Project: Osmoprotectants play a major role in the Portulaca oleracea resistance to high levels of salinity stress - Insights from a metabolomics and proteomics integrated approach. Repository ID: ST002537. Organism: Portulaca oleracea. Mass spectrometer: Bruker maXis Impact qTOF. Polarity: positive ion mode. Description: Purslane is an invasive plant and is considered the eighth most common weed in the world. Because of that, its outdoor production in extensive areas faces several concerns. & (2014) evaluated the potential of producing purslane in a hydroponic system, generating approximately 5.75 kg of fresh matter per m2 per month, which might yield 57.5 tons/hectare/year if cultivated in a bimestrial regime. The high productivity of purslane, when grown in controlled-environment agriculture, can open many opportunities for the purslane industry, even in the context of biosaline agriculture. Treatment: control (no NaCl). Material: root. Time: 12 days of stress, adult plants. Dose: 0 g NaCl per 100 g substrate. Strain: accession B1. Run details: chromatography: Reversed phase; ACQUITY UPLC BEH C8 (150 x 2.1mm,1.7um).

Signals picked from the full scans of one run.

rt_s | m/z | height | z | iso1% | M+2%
4 | 1522.0 | 4.4e5 | - | - | -
4 | 333.3 | 7.6e3 | - | - | -
4 | 331.2 | 4.6e3 | - | - | -
4 | 317.2 | 3.9e3 | - | - | -
5 | 293.2 | 1.4e5 | 1 | 23 | 7
5 | 291.3 | 1.2e5 | 1 | 3 | -
5 | 363.4 | 4.5e4 | 1 | 2 | 3
5 | 336.3 | 3.8e4 | 1 | 15 | -
5 | 305.3 | 2.0e4 | - | - | -
5 | 447.3 | 1.4e4 | 1 | 34 | -
5 | 301.2 | 1.0e4 | 1 | 12 | 7
5 | 307.2 | 8.3e3 | 1 | 24 | 30
5 | 329.2 | 7.7e3 | 1 | 23 | 16
5 | 345.3 | 7.1e3 | 1 | 31 | 24
5 | 403.4 | 7.0e3 | 1 | 39 | -
5 | 419.3 | 6.2e3 | 1 | 24 | -
5 | 1308.0 | 6.0e3 | 1 | 27 | -
5 | 285.2 | 5.4e3 | 1 | 19 | -
5 | 288.2 | 5.3e3 | - | - | -
5 | 332.3 | 5.0e3 | - | - | -
5 | 316.3 | 4.6e3 | - | - | -
5 | 301.2 | 4.5e3 | 1 | 28 | 16
5 | 419.4 | 4.4e3 | 1 | 34 | -
5 | 549.5 | 4.4e3 | - | - | -
5 | 385.3 | 4.1e3 | 1 | 34 | 21
5 | 387.4 | 4.1e3 | 1 | 43 | -
5 | 392.3 | 4.0e3 | 1 | 38 | -
5 | 310.2 | 3.8e3 | - | - | -
5 | 399.4 | 3.7e3 | 1 | 42 | -
5 | 407.4 | 3.6e3 | 1 | 25 | -
5 | 401.4 | 3.3e3 | 1 | 37 | -
5 | 311.2 | 3.2e3 | - | - | -
5 | 415.4 | 2.9e3 | - | - | -
5 | 294.2 | 6.0e4 | 1 | 17 | 4
5 | 663.5 | 3.2e4 | 1 | 49 | 15
5 | 294.2 | 3.1e4 | 1 | 33 | 8
5 | 652.5 | 1.5e4 | 1 | 41 | 17
5 | 550.6 | 1.4e4 | 1 | 41 | 9
5 | 680.5 | 1.4e4 | 1 | 57 | -
5 | 696.5 | 1.3e4 | 1 | 41 | 17
5 | 310.2 | 1.2e4 | 1 | 14 | -
5 | 323.3 | 9.3e3 | - | - | -
5 | 564.4 | 9.2e3 | 1 | 43 | -
5 | 626.7 | 8.9e3 | - | - | -
5 | 740.6 | 8.7e3 | 1 | 41 | 15
5 | 650.5 | 7.4e3 | 1 | 40 | -
5 | 598.6 | 7.1e3 | 1 | 48 | -
5 | 363.3 | 6.4e3 | 1 | 13 | 20
5 | 606.5 | 6.2e3 | 1 | 44 | -
5 | 494.6 | 5.7e3 | 1 | 33 | -
5 | 694.1 | 5.5e3 | 1 | 49 | -
5 | 285.3 | 5.3e3 | 1 | 20 | -
5 | 694.5 | 5.1e3 | - | - | -
5 | 1557.9 | 4.8e3 | 1 | 36 | -
5 | 325.2 | 4.7e3 | - | - | -
5 | 326.3 | 4.7e3 | - | - | -
5 | 320.3 | 4.3e3 | 1 | 23 | -
5 | 784.6 | 4.2e3 | 1 | 48 | -
5 | 327.3 | 3.9e3 | 1 | 29 | -
5 | 292.2 | 3.8e3 | - | - | -
5 | 312.4 | 3.7e3 | - | - | -
5 | 311.3 | 3.6e3 | - | - | -
5 | 562.4 | 3.3e3 | - | - | -
5 | 370.2 | 3.2e3 | - | - | -
5 | 326.2 | 3.0e3 | - | - | -
5 | 323.2 | 3.0e3 | - | - | -
5 | 586.4 | 2.8e3 | - | - | -
5 | 310.3 | 2.7e3 | - | - | -
5 | 502.4 | 2.6e3 | - | - | -
6 | 322.0 | 3.1e5 | 1 | 10 | 2
6 | 608.5 | 1.3e4 | 1 | 38 | -
6 | 299.2 | 9.7e3 | 1 | 23 | 28
6 | 354.3 | 9.0e3 | 1 | 30 | 23
6 | 298.2 | 4.4e3 | - | - | -
6 | 523.6 | 4.0e3 | - | - | -
6 | 341.3 | 3.9e3 | 1 | 24 | -
6 | 312.3 | 3.6e3 | - | - | -
6 | 329.3 | 3.5e3 | - | - | -
6 | 738.5 | 3.2e3 | - | - | -
6 | 352.9 | 3.1e3 | - | - | -
6 | 328.3 | 3.0e3 | - | - | -
6 | 369.4 | 2.9e3 | - | - | -
6 | 327.2 | 2.7e3 | - | - | -
6 | 388.4 | 2.7e3 | - | - | -
6 | 590.4 | 2.7e3 | - | - | -
6 | 430.9 | 5.7e4 | 1 | 7 | -
6 | 446.9 | 1.2e4 | - | - | -
6 | 838.8 | 1.0e4 | - | - | -
6 | 974.8 | 7.6e3 | - | - | -
6 | 294.9 | 7.4e3 | 1 | 33 | -
6 | 566.9 | 7.2e3 | - | - | -
6 | 702.9 | 7.1e3 | - | - | -
6 | 337.3 | 4.4e3 | - | - | -
6 | 1110.8 | 4.0e3 | - | - | -
6 | 854.8 | 3.7e3 | - | - | -
6 | 299.2 | 3.4e3 | - | - | -
6 | 300.2 | 3.3e3 | - | - | -
6 | 325.2 | 3.1e3 | - | - | -
6 | 315.2 | 2.6e3 | - | - | -
7 | 622.0 | 4.9e5 | - | - | -
7 | 1522.0 | 1.1e5 | 1 | 29 | 8
7 | 293.2 | 9.6e4 | - | - | -
7 | 335.3 | 8.7e4 | - | - | -
7 | 293.3 | 8.5e4 | - | - | -
7 | 307.3 | 8.2e4 | 1 | 2 | 9
7 | 321.3 | 8.2e4 | 1 | 24 | 23
7 | 295.3 | 6.2e4 | 1 | 21 | 9
7 | 349.3 | 2.4e4 | - | - | -
7 | 303.3 | 1.6e4 | 1 | 28 | -
7 | 289.3 | 1.5e4 | - | - | -
7 | 347.3 | 1.4e4 | 1 | 29 | -
7 | 331.3 | 1.2e4 | - | - | -
7 | 375.4 | 1.2e4 | 1 | 41 | -
7 | 305.3 | 1.2e4 | 1 | 27 | -
7 | 361.3 | 1.2e4 | 1 | 34 | -
7 | 301.3 | 7.8e3 | 1 | 26 | -
7 | 329.3 | 5.8e3 | - | - | -
7 | 377.4 | 5.3e3 | 1 | 29 | -
7 | 343.3 | 4.9e3 | 1 | 25 | -
7 | 403.4 | 4.7e3 | - | - | -
7 | 1194.8 | 4.6e3 | 1 | 84 | -
7 | 359.3 | 4.4e3 | - | - | -
7 | 316.3 | 4.2e3 | - | - | -
7 | 351.4 | 4.1e3 | - | - | -
7 | 371.3 | 4.1e3 | 1 | 40 | -
7 | 337.3 | 3.9e3 | - | - | -
7 | 285.2 | 3.0e3 | - | - | -
7 | 318.3 | 2.7e3 | - | - | -
7 | 1222.0 | 3.2e5 | - | - | -
7 | 1224.0 | 1.2e4 | - | - | -
7 | 624.0 | 1.0e4 | 1 | 12 | -
8 | 1522.0 | 1.5e5 | 1 | 23 | 6
8 | 660.0 | 3.3e3 | - | - | -
9 | 622.0 | 1.1e5 | - | - | -
9 | 960.0 | 4.7e3 | 1 | 23 | -
9 | 1259.9 | 4.4e3 | 1 | 36 | -
9 | 1559.9 | 4.1e3 | 1 | 33 | -
13 | 294.9 | 3.8e3 | - | - | -
14 | 294.9 | 4.1e3 | - | - | -
15 | 371.3 | 2.6e3 | - | - | -
16 | 295.3 | 3.6e3 | - | - | -
18 | 413.3 | 9.9e3 | - | - | -
21 | 294.9 | 3.9e3 | 1 | 16 | -
23 | 295.3 | 3.4e3 | - | - | -
24 | 307.2 | 2.6e3 | - | - | -
26 | 1522.0 | 3.3e3 | - | - | -
31 | 288.9 | 4.0e3 | 1 | 16 | -
31 | 469.3 | 2.7e3 | - | - | -
33 | 305.1 | 3.8e3 | - | - | -
33 | 371.3 | 3.0e3 | - | - | -
36 | 294.9 | 4.3e3 | - | - | -
37 | 1522.0 | 5.9e3 | - | - | -
37 | 923.0 | 2.7e3 | - | - | -
41 | 429.2 | 5.6e3 | 1 | 40 | -
43 | 485.3 | 2.7e3 | - | - | -
46 | 547.4 | 3.5e3 | - | - | -
46 | 338.3 | 3.2e3 | - | - | -
47 | 294.9 | 4.4e3 | - | - | -
52 | 294.9 | 4.0e3 | - | - | -
52 | 305.1 | 3.7e3 | - | - | -
54 | 286.1 | 3.8e3 | - | - | -
54 | 414.3 | 2.7e3 | - | - | -
54 | 318.1 | 1.3e4 | 1 | 22 | -
54 | 358.1 | 3.1e3 | 1 | 27 | -
54 | 326.1 | 2.8e3 | - | - | -
55 | 330.1 | 7.0e3 | 1 | 24 | -
55 | 436.1 | 4.2e3 | 1 | 41 | -
55 | 433.1 | 3.9e3 | 1 | 41 | -
55 | 498.2 | 2.8e3 | 1 | 41 | -
55 | 348.1 | 3.2e4 | 1 | 22 | 7
55 | 316.1 | 1.1e4 | 1 | 34 | -
55 | 329.2 | 2.9e3 | - | - | -
56 | 365.1 | 1.1e5 | 1 | 14 | 4
56 | 433.1 | 7.0e3 | 1 | 23 | -
56 | 300.1 | 3.5e3 | - | - | -
56 | 332.1 | 3.2e3 | 1 | 27 | -
56 | 334.1 | 3.1e3 | - | - | -
56 | 339.1 | 1.0e4 | 1 | 18 | 13
56 | 431.1 | 8.9e3 | 1 | 32 | -
56 | 447.1 | 4.7e3 | - | - | -
56 | 463.2 | 4.5e3 | - | - | -
56 | 449.1 | 3.9e3 | 1 | 24 | -
56 | 307.2 | 3.0e3 | - | - | -
57 | 381.1 | 2.6e4 | 1 | 15 | 17
57 | 542.2 | 8.0e3 | 1 | 40 | 14
57 | 429.2 | 7.0e3 | - | - | -
57 | 355.1 | 5.4e3 | 1 | 20 | -
57 | 286.1 | 3.7e4 | 1 | 20 | 5
57 | 514.2 | 6.6e3 | 1 | 33 | 13
57 | 300.1 | 3.0e3 | - | - | -
58 | 325.1 | 5.6e3 | - | - | -
58 | 323.1 | 6.8e3 | 1 | 31 | -
58 | 383.1 | 3.4e3 | 1 | 36 | 27
59 | 353.1 | 3.0e3 | 1 | 31 | -
60 | 287.1 | 6.4e3 | - | - | -
65 | 338.3 | 2.6e3 | 1 | 34 | -
66 | 287.1 | 3.5e3 | - | - | -
69 | 318.3 | 3.3e3 | - | - | -
71 | 371.3 | 3.0e3 | - | - | -
74 | 285.3 | 3.5e3 | - | - | -
74 | 294.9 | 3.5e3 | - | - | -
77 | 294.9 | 3.7e3 | - | - | -
80 | 294.9 | 3.5e3 | - | - | -
81 | 286.1 | 5.4e3 | - | - | -
83 | 323.1 | 2.7e3 | - | - | -
84 | 371.3 | 2.7e3 | - | - | -
87 | 294.9 | 2.9e3 | - | - | -
90 | 294.9 | 3.1e3 | - | - | -
94 | 353.3 | 3.1e3 | - | - | -
94 | 294.9 | 3.5e3 | - | - | -
98 | 304.3 | 5.9e3 | 1 | 18 | -
100 | 934.6 | 2.8e3 | 1 | 61 | 24
102 | 294.9 | 3.5e3 | - | - | -
103 | 286.1 | 2.9e3 | - | - | -
105 | 585.4 | 6.0e3 | - | - | -
105 | 323.1 | 2.7e3 | - | - | -
106 | 286.1 | 3.0e3 | - | - | -
107 | 294.9 | 3.6e3 | - | - | -
107 | 371.3 | 2.7e3 | - | - | -
108 | 622.0 | 5.5e3 | - | - | -
108 | 323.1 | 2.6e3 | - | - | -
111 | 294.9 | 3.9e3 | - | - | -
113 | 310.3 | 2.5e4 | 1 | 21 | -
113 | 381.3 | 3.9e3 | - | - | -
113 | 332.3 | 7.4e3 | 1 | 20 | -
114 | 371.3 | 2.8e3 | - | - | -
115 | 294.9 | 2.7e3 | - | - | -
117 | 336.3 | 6.4e3 | 1 | 27 | -
118 | 294.9 | 3.5e3 | 1 | 28 | -
118 | 358.3 | 2.7e3 | - | - | -
121 | 413.3 | 2.3e4 | 1 | 26 | -
122 | 391.3 | 1.6e4 | 1 | 33 | 12
122 | 429.2 | 1.5e4 | 1 | 29 | 15
123 | 294.9 | 3.8e3 | - | - | -
124 | 959.6 | 3.0e3 | 1 | 65 | -
125 | 371.3 | 4.6e3 | - | - | -
126 | 294.9 | 3.0e3 | - | - | -
129 | 312.3 | 3.8e3 | 1 | 31 | -
131 | 338.3 | 2.6e5 | 1 | 12 | 2
131 | 712.5 | 4.6e3 | 1 | 51 | -
131 | 321.3 | 2.5e4 | - | - | -
132 | 360.3 | 1.2e5 | - | - | -
132 | 312.3 | 5.1e3 | 1 | 26 | -
132 | 338.3 | 6.3e5 | 1 | 20 | -
133 | 378.3 | 4.4e3 | 1 | 20 | -
133 | 675.7 | 3.8e4 | - | - | -
134 | 360.3 | 1.7e5 | 1 | 25 | 4
134 | 338.3 | 8.5e5 | 1 | 21 | 2
134 | 339.3 | 1.6e5 | 1 | 12 | 1
134 | 303.3 | 7.3e3 | 1 | 25 | -
135 | 675.7 | 5.2e4 | 1 | 45 | 13
135 | 376.3 | 4.5e4 | 1 | 24 | -
135 | 321.3 | 3.5e4 | 1 | 26 | 4
135 | 697.7 | 1.2e4 | 1 | 58 | 17
135 | 338.3 | 8.8e5 | 1 | 20 | -
136 | 294.9 | 3.0e3 | - | - | -
139 | 568.4 | 2.8e3 | - | - | -
139 | 530.5 | 3.9e3 | 1 | 38 | -
139 | 961.6 | 2.6e3 | 1 | 55 | -
141 | 852.6 | 3.4e3 | - | - | -
141 | 309.3 | 3.5e3 | - | - | -
142 | 835.5 | 3.0e3 | 1 | 52 | -
144 | 688.5 | 3.9e3 | 1 | 48 | 17
144 | 441.3 | 2.8e3 | - | - | -
147 | 714.5 | 1.1e4 | 1 | 50 | 19
147 | 719.5 | 3.2e3 | 1 | 47 | -
149 | 813.5 | 3.3e3 | 1 | 63 | 26
150 | 797.5 | 6.0e3 | 1 | 57 | 20
150 | 792.6 | 4.0e3 | 1 | 61 | 30
150 | 294.9 | 3.1e3 | - | - | -
150 | 371.3 | 2.6e3 | - | - | -
151 | 922.0 | 4.7e3 | - | - | -
152 | 427.4 | 5.3e3 | - | - | -
153 | 738.5 | 3.1e3 | - | - | -
154 | 937.6 | 3.6e3 | 1 | 53 | 25
154 | 371.3 | 2.6e3 | - | - | -
157 | 307.2 | 2.6e3 | - | - | -
158 | 395.4 | 1.7e4 | - | - | -
158 | 963.6 | 4.0e3 | 1 | 62 | -
158 | 958.6 | 3.2e3 | 1 | 74 | -
159 | 598.4 | 9.8e3 | - | - | -
160 | 613.4 | 1.4e4 | 1 | 47 | 17
161 | 597.4 | 2.5e4 | - | - | -
161 | 592.5 | 6.7e3 | 1 | 51 | 14
161 | 599.4 | 2.7e3 | - | - | -
161 | 1159.8 | 2.6e3 | 1 | 81 | -
161 | 395.4 | 2.0e4 | 1 | 31 | 8
161 | 340.4 | 5.0e3 | - | - | -
162 | 383.4 | 2.0e4 | 1 | 32 | 7
162 | 585.4 | 2.1e4 | 1 | 40 | -
162 | 601.4 | 1.4e4 | 1 | 38 | 17
162 | 580.5 | 7.2e3 | 1 | 43 | 15
162 | 673.5 | 3.8e3 | - | - | -
163 | 340.4 | 5.3e3 | 1 | 34 | -
163 | 695.5 | 5.0e3 | - | - | -
164 | 690.5 | 1.7e4 | 1 | 46 | 12
164 | 575.5 | 3.7e3 | - | - | -
165 | 780.6 | 1.5e4 | 1 | 55 | 17
165 | 427.4 | 3.8e3 | 1 | 32 | -
166 | 366.4 | 9.1e3 | 1 | 29 | -
166 | 1194.8 | 3.7e3 | 1 | 78 | -
166 | 294.9 | 3.8e3 | 1 | 17 | -
168 | 399.4 | 3.4e3 | - | - | -
170 | 716.5 | 2.6e3 | - | - | -
170 | 794.6 | 3.7e3 | 1 | 67 | 25
171 | 815.5 | 3.8e3 | 1 | 46 | 29
171 | 409.4 | 3.0e3 | - | - | -
171 | 799.5 | 7.2e3 | 1 | 56 | 18
171 | 617.4 | 3.3e3 | - | - | -
173 | 465.3 | 4.1e3 | - | - | -
173 | 617.4 | 3.9e3 | - | - | -
174 | 615.4 | 2.3e4 | - | - | -
175 | 594.5 | 1.5e4 | 1 | 49 | 10
175 | 599.4 | 4.4e4 | 1 | 40 | 10
175 | 449.4 | 3.6e3 | 1 | 43 | -
176 | 397.4 | 4.2e4 | 1 | 33 | -
176 | 939.6 | 1.4e4 | 1 | 53 | 21
176 | 1175.9 | 5.0e3 | 1 | 98 | -
176 | 616.4 | 1.1e4 | 1 | 37 | -
176 | 934.6 | 1.0e4 | 1 | 54 | -
177 | 413.3 | 3.3e3 | 1 | 32 | -
178 | 425.3 | 7.1e3 | 1 | 37 | -
179 | 429.4 | 1.4e4 | - | - | -
179 | 415.4 | 4.1e3 | 1 | 45 | -
180 | 425.3 | 6.1e3 | - | - | -
180 | 430.4 | 6.1e3 | 1 | 23 | -
180 | 294.9 | 2.7e3 | - | - | -
181 | 469.4 | 7.2e3 | 1 | 41 | -
181 | 485.3 | 4.1e3 | 1 | 37 | -
181 | 428.4 | 5.3e3 | - | - | -
183 | 427.4 | 1.3e4 | - | - | -
183 | 922.0 | 4.0e3 | 1 | 30 | -
184 | 323.1 | 2.6e3 | 1 | 32 | -
185 | 585.4 | 6.6e3 | - | - | -
185 | 740.5 | 4.2e3 | 1 | 46 | -
187 | 756.6 | 1.8e4 | 1 | 50 | -
188 | 307.2 | 2.8e3 | - | - | -
188 | 804.6 | 2.6e3 | - | - | -
189 | 782.6 | 3.4e4 | 1 | 58 | 18
191 | 744.6 | 2.7e3 | 1 | 57 | -
195 | 796.6 | 3.2e3 | 1 | 53 | 28
196 | 429.4 | 3.8e3 | - | - | -
197 | 801.5 | 5.7e3 | 1 | 52 | 23
198 | 294.9 | 3.7e3 | 1 | 22 | -
201 | 307.2 | 2.7e3 | - | - | -
205 | 718.5 | 2.7e3 | - | - | -
208 | 585.4 | 6.1e3 | - | - | -
208 | 449.4 | 4.0e3 | - | - | -
209 | 716.5 | 1.1e4 | 1 | 52 | -
210 | 622.0 | 3.6e3 | - | - | -
210 | 760.6 | 8.2e3 | 1 | 24 | 12
213 | 449.4 | 4.0e3 | - | - | -
214 | 427.5 | 1.0e4 | 1 | 39 | -
214 | 780.6 | 5.8e3 | 1 | 56 | -
214 | 323.1 | 2.8e3 | - | - | -
215 | 758.6 | 8.3e4 | 1 | 48 | 13
217 | 329.2 | 2.9e3 | - | - | -
219 | 294.9 | 3.5e3 | - | - | -
220 | 967.6 | 2.6e3 | 1 | 80 | 29
221 | 785.6 | 5.4e3 | - | - | -
222 | 777.5 | 2.9e3 | - | - | -
223 | 784.6 | 1.0e4 | - | - | -
223 | 294.9 | 2.8e3 | - | - | -
226 | 585.4 | 5.5e3 | - | - | -
226 | 323.1 | 2.9e3 | - | - | -
226 | 294.9 | 3.4e3 | 1 | 23 | -
227 | 622.0 | 4.0e3 | - | - | -
228 | 323.1 | 2.9e3 | - | - | -
229 | 305.1 | 5.7e3 | - | - | -
238 | 429.4 | 8.0e3 | - | - | -
238 | 468.3 | 3.2e3 | - | - | -
239 | 430.4 | 7.8e3 | - | - | -
239 | 431.4 | 5.6e3 | - | - | -
240 | 307.2 | 2.7e3 | - | - | -
241 | 323.1 | 2.9e3 | 1 | 35 | -
243 | 838.6 | 4.4e3 | - | - | -
243 | 622.0 | 3.4e3 | 1 | 27 | -
243 | 816.6 | 3.0e3 | 1 | 63 | -
246 | 653.5 | 3.1e3 | - | - | -
247 | 323.1 | 2.8e3 | - | - | -
250 | 760.6 | 1.1e4 | - | - | -
251 | 489.4 | 7.7e3 | 1 | 37 | -
251 | 511.4 | 4.1e3 | - | - | -
252 | 761.6 | 5.8e3 | 1 | 36 | -
253 | 294.9 | 3.4e3 | - | - | -
253 | 323.1 | 2.8e3 | - | - | -
253 | 468.5 | 2.7e3 | - | - | -
254 | 537.5 | 4.1e3 | 1 | 38 | -
254 | 371.3 | 3.0e3 | - | - | -
255 | 465.5 | 2.8e3 | - | - | -
257 | 585.4 | 6.0e3 | - | - | -
259 | 471.8 | 2.7e3 | - | - | -
260 | 453.5 | 5.4e3 | 1 | 38 | -
260 | 294.9 | 3.1e3 | - | - | -
261 | 507.5 | 4.4e3 | 1 | 33 | -
261 | 470.5 | 2.7e3 | - | - | -
262 | 453.5 | 5.3e3 | - | - | -
263 | 922.0 | 3.7e3 | - | - | -
265 | 455.5 | 7.8e3 | - | - | -
267 | 294.9 | 3.5e3 | - | - | -
